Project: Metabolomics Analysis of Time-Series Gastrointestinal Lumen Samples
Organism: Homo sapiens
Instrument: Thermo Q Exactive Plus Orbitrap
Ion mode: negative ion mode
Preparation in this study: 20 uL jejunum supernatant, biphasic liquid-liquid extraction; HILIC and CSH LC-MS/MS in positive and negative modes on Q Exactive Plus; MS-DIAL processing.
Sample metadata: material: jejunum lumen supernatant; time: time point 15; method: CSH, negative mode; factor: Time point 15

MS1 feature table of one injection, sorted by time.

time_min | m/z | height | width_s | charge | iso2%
2.53 | 439.236 | 6.4e5 | 2 | - | -
2.53 | 331.265 | 8.0e5 | 10 | - | -
2.56 | 141.127 | 9.0e5 | 2 | - | -
2.62 | 339.231 | 9.8e5 | 3 | - | -
2.62 | 156.011 | 8.4e5 | 16 | - | -
2.62 | 279.232 | 6.1e5 | 14 | - | -
2.62 | 345.260 | 5.5e5 | 2 | - | -
2.62 | 339.206 | 7.2e5 | 2 | - | -
2.63 | 176.948 | 5.0e5 | 6 | - | -
2.63 | 137.026 | 3.6e5 | 3 | - | -
2.64 | 611.523 | 2.7e5 | 1 | - | -
2.65 | 215.003 | 2.6e5 | 4 | - | -
2.65 | 365.245 | 9.6e5 | 3 | 1 | -
2.65 | 286.910 | 2.8e5 | 3 | - | -
2.65 | 232.978 | 2.7e5 | 4 | - | -
2.65 | 310.901 | 2.1e5 | 4 | - | -
2.65 | 653.403 | 1.8e5 | 2 | - | -
2.65 | 292.945 | 1.7e5 | 2 | - | -
2.65 | 215.009 | 1.6e5 | 7 | - | -
2.65 | 220.019 | 1.5e5 | 4 | - | -
2.66 | 208.933 | 8.2e5 | 4 | - | -
2.66 | 375.274 | 4.4e5 | 3 | 1 | -
2.66 | 210.930 | 4.3e5 | 3 | - | -
2.66 | 288.907 | 1.7e5 | 3 | - | -
2.66 | 233.923 | 1.7e5 | 4 | - | -
2.66 | 223.019 | 1.4e5 | 3 | - | -
2.66 | 144.973 | 1.1e5 | 2 | - | -
2.67 | 256.235 | 4.3e5 | 28 | - | -
2.67 | 135.034 | 2.7e5 | 10 | - | -
2.67 | 142.977 | 2.6e5 | 3 | - | -
2.67 | 262.020 | 1.2e5 | 2 | - | -
2.67 | 218.005 | 1.1e5 | 3 | - | -
2.67 | 124.967 | 1.1e5 | 3 | - | -
2.68 | 292.890 | 2.4e5 | 3 | - | -
2.68 | 213.134 | 1.5e5 | 10 | - | -
2.69 | 137.026 | 3.4e5 | 6 | - | -
2.69 | 414.886 | 1.6e5 | 3 | - | -
2.69 | 421.293 | 3.5e5 | 5 | - | -
2.70 | 293.175 | 5.3e5 | 5 | - | -
2.70 | 395.264 | 3.8e5 | 4 | - | -
2.70 | 378.274 | 3.1e5 | 4 | - | -
2.70 | 417.644 | 2.8e5 | 3 | - | -
2.70 | 429.281 | 2.1e5 | 2 | - | -
2.71 | 358.150 | 4.6e5 | 2 | - | -
2.71 | 625.539 | 2.7e5 | 2 | - | -
2.71 | 332.269 | 2.6e5 | 2 | - | -
2.71 | 336.963 | 1.6e5 | 4 | - | -
2.71 | 418.911 | 1.4e5 | 5 | - | -
2.72 | 139.005 | 5.6e5 | 6 | - | -
2.73 | 463.327 | 6.9e5 | 4 | - | -
2.73 | 659.524 | 5.6e5 | 2 | 1 | -
2.73 | 304.211 | 3.3e5 | 3 | - | -
2.73 | 611.524 | 3.2e5 | 2 | - | -
2.73 | 199.169 | 1.0e5 | 11 | - | -
2.73 | 171.138 | 1.4e5 | 9 | - | -
2.74 | 141.000 | 7.4e5 | 11 | - | -
2.75 | 156.942 | 2.5e5 | 5 | - | -
2.75 | 212.926 | 2.5e5 | 13 | - | -
2.76 | 163.111 | 2.2e5 | 7 | - | -
2.76 | 142.977 | 1.7e5 | 4 | - | -
2.76 | 116.971 | 1.3e5 | 2 | - | -
2.77 | 116.325 | 2.9e5 | 3 | - | -
2.77 | 547.306 | 2.6e5 | 3 | 1 | -
2.77 | 292.890 | 2.4e5 | 4 | - | -
2.77 | 116.328 | 1.4e5 | 3 | - | -
2.77 | 563.285 | 1.1e5 | 3 | - | -
2.78 | 208.933 | 9.4e5 | 4 | - | -
2.78 | 639.268 | 7.0e5 | 3 | 1 | 26
2.78 | 234.920 | 2.8e5 | 4 | - | -
2.78 | 310.901 | 2.3e5 | 4 | - | -
2.78 | 650.353 | 2.0e5 | 2 | - | -
2.78 | 523.261 | 1.1e5 | 3 | - | -
2.78 | 305.022 | 1.0e5 | 3 | - | -
2.78 | 212.055 | 4.1e5 | 4 | - | -
2.78 | 210.930 | 3.8e5 | 5 | - | -
2.78 | 286.911 | 3.2e5 | 3 | - | -
2.78 | 288.908 | 1.6e5 | 3 | - | -
2.78 | 118.028 | 1.1e5 | 5 | - | -
2.79 | 215.003 | 2.4e5 | 6 | - | -
2.79 | 155.945 | 2.1e5 | 4 | - | -
2.79 | 233.923 | 2.0e5 | 3 | - | -
2.79 | 389.266 | 1.3e5 | 2 | - | -
2.79 | 124.967 | 1.1e5 | 3 | - | -
2.79 | 445.220 | 1.0e5 | 2 | - | -
2.79 | 262.020 | 9.9e4 | 3 | - | -
2.80 | 174.952 | 7.4e5 | 6 | - | -
2.80 | 137.026 | 3.1e5 | 3 | - | -
2.80 | 210.058 | 1.7e5 | 11 | - | -
2.80 | 213.020 | 1.4e5 | 11 | - | -
2.80 | 481.329 | 1.2e5 | 2 | - | -
2.81 | 135.034 | 2.2e5 | 7 | - | -
2.81 | 374.893 | 1.7e5 | 4 | - | -
2.81 | 673.391 | 1.4e5 | 2 | - | -
2.81 | 218.005 | 1.3e5 | 3 | - | -
2.82 | 505.373 | 6.1e5 | 4 | - | -
2.82 | 299.005 | 3.4e5 | 3 | - | -
2.82 | 246.980 | 2.6e5 | 4 | - | -
2.83 | 412.986 | 5.7e5 | 2 | - | -
2.83 | 358.150 | 5.4e5 | 4 | - | -
2.83 | 417.643 | 5.4e5 | 2 | - | -
2.83 | 464.328 | 4.4e5 | 3 | - | -
2.83 | 283.254 | 4.2e5 | 4 | - | -
2.83 | 325.183 | 4.2e5 | 4 | - | -
2.83 | 506.376 | 3.7e5 | 3 | - | -
2.83 | 213.021 | 1.3e5 | 5 | - | -
2.83 | 718.566 | 2.0e5 | 3 | - | -
2.83 | 270.242 | 1.7e5 | 2 | - | -
2.84 | 293.175 | 6.6e5 | 5 | - | -
2.84 | 433.253 | 2.1e5 | 3 | - | -
2.84 | 298.129 | 1.8e5 | 6 | - | -
2.85 | 463.327 | 8.3e5 | 5 | - | -
2.85 | 304.210 | 3.3e5 | 3 | - | -
2.85 | 337.235 | 1.9e5 | 4 | - | -
2.86 | 365.235 | 9.6e5 | 3 | - | -
2.86 | 443.212 | 1.6e5 | 2 | - | -
2.86 | 367.231 | 8.0e5 | 3 | - | -
2.86 | 378.274 | 2.5e5 | 6 | - | -
2.86 | 280.235 | 1.1e5 | 5 | - | -
2.87 | 379.231 | 2.5e5 | 2 | - | -
2.87 | 295.263 | 1.6e5 | 2 | - | -
2.88 | 176.948 | 4.2e5 | 10 | - | -
2.88 | 212.052 | 2.1e5 | 10 | - | -
2.88 | 396.929 | 1.9e5 | 16 | - | -
2.88 | 465.303 | 1.4e5 | 2 | - | -
2.89 | 156.942 | 2.9e5 | 11 | - | -
2.89 | 262.020 | 1.8e5 | 8 | - | -
2.89 | 174.952 | 9.1e5 | 11 | - | -
2.89 | 157.122 | 7.2e5 | 4 | - | -
2.89 | 377.235 | 1.4e5 | 3 | - | -
2.89 | 353.087 | 1.0e5 | 8 | - | -
2.90 | 137.026 | 3.8e5 | 12 | - | -
2.90 | 232.978 | 3.4e5 | 11 | - | -
2.90 | 227.201 | 1.1e5 | 9 | - | -
2.91 | 505.334 | 3.1e5 | 3 | - | -
2.91 | 310.901 | 2.5e5 | 9 | - | -
2.91 | 233.923 | 2.4e5 | 10 | - | -
2.91 | 175.952 | 1.4e5 | 4 | - | -
2.91 | 218.005 | 1.4e5 | 6 | - | -
2.91 | 242.984 | 9.4e4 | 8 | - | -
2.92 | 135.034 | 2.1e5 | 3 | - | -
2.92 | 355.321 | 1.4e5 | 3 | - | -
2.92 | 142.977 | 1.3e5 | 8 | - | -
2.93 | 292.945 | 1.5e5 | 5 | - | -
2.94 | 297.152 | 9.8e4 | 3 | - | -
2.95 | 605.404 | 3.9e5 | 3 | 1 | -
2.95 | 353.305 | 5.6e5 | 3 | 1 | -
2.95 | 159.974 | 1.3e5 | 5 | - | -
2.97 | 116.971 | 1.8e5 | 10 | - | -
2.98 | 155.945 | 3.0e5 | 10 | - | -
2.98 | 381.336 | 1.4e5 | 2 | - | -
2.98 | 116.927 | 1.3e5 | 5 | - | -
2.98 | 173.956 | 3.5e5 | 11 | - | -
2.98 | 505.334 | 1.4e5 | 2 | - | -
2.98 | 156.996 | 1.0e5 | 9 | - | -
2.98 | 381.008 | 1.0e5 | 3 | - | -
2.99 | 215.003 | 3.5e5 | 11 | - | -
2.99 | 479.318 | 3.2e5 | 3 | - | -
2.99 | 374.893 | 1.5e5 | 10 | - | -
2.99 | 370.867 | 1.3e5 | 6 | - | -
2.99 | 157.085 | 1.1e5 | 3 | - | -
2.99 | 287.911 | 1.0e5 | 3 | - | -
2.99 | 268.900 | 9.7e4 | 2 | - | -
3.00 | 286.911 | 6.1e5 | 9 | - | -
3.00 | 288.908 | 3.0e5 | 9 | - | -
3.00 | 199.169 | 1.0e5 | 8 | - | -
3.00 | 210.930 | 5.1e5 | 10 | - | -
3.00 | 234.920 | 2.9e5 | 10 | - | -
3.00 | 292.890 | 2.6e5 | 10 | - | -
3.00 | 760.517 | 1.8e5 | 2 | - | -
3.00 | 209.933 | 1.2e5 | 9 | - | -
3.00 | 335.076 | 9.8e4 | 2 | - | -
3.01 | 469.264 | 3.6e5 | 11 | 1 | -
3.01 | 391.250 | 3.2e5 | 3 | - | -
3.01 | 445.220 | 2.8e5 | 4 | - | -
3.01 | 469.227 | 1.7e5 | 2 | - | -
3.01 | 447.217 | 1.5e5 | 2 | - | -
3.01 | 382.914 | 1.1e5 | 2 | - | -
3.01 | 483.327 | 1.1e5 | 3 | - | -
3.01 | 353.222 | 1.1e5 | 1 | - | -
3.03 | 157.122 | 9.6e5 | 3 | 1 | -
3.03 | 393.246 | 2.4e5 | 3 | - | -
3.03 | 213.135 | 1.4e5 | 8 | - | -
3.03 | 215.009 | 1.3e5 | 11 | - | -
3.03 | 212.099 | 1.9e5 | 5 | - | -
3.03 | 496.888 | 1.7e5 | 2 | - | -
3.03 | 197.047 | 1.6e5 | 4 | - | -
3.04 | 461.248 | 4.1e5 | 2 | - | -
3.04 | 166.031 | 2.6e5 | 8 | - | -
3.04 | 418.911 | 1.8e5 | 3 | - | -
3.04 | 492.361 | 1.5e5 | 4 | - | -
3.04 | 507.373 | 1.0e5 | 2 | - | -
3.05 | 293.175 | 7.1e5 | 4 | 1 | -
3.05 | 695.562 | 4.5e5 | 3 | 1 | -
3.05 | 393.283 | 4.2e5 | 5 | - | -
3.05 | 314.927 | 3.8e5 | 18 | - | -
3.05 | 212.055 | 3.7e5 | 13 | - | -
3.05 | 254.960 | 3.6e5 | 24 | - | -
3.05 | 355.321 | 2.9e5 | 3 | - | -
3.05 | 625.539 | 2.6e5 | 2 | - | -
3.05 | 316.103 | 2.4e5 | 2 | - | -
